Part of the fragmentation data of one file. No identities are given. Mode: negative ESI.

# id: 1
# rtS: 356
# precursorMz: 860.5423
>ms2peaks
[860.5425,100]
END

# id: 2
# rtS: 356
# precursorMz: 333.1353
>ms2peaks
[333.1353,100]
END

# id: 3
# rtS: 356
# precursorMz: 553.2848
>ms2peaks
[265.1482,100]
[553.2859,79]
[96.9601,19]
END

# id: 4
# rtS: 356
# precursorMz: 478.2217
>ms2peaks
[478.2218,100]
[116.0506,10]
[281.2403,7]
END

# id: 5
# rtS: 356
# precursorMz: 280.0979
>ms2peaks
[280.0982,100]
[208.1135,29]
END

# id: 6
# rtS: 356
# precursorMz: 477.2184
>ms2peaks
[477.2184,100]
[280.0979,17]
[228.1030,7]
[281.1012,4]
END

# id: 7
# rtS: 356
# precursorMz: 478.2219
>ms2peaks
[478.2220,100]
[116.0507,11]
[281.2397,9]
END

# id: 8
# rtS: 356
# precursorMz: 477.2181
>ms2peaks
[477.2181,100]
[280.2365,13]
[279.2332,4]
[116.0506,1]
[186.0926,1]
[290.1191,1]
[434.2017,1]
[158.0963,1]
[449.2238,1]
END

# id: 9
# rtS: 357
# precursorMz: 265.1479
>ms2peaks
[265.1481,100]
[96.9601,27]
END

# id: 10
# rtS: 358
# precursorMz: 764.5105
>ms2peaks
[265.1482,100]
[96.9602,10]
[764.5157,7]
END

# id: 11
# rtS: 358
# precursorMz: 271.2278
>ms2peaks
[271.2279,100]
END

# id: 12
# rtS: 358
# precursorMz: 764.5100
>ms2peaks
[265.1477,100]
[96.9600,10]
[764.5128,8]
END
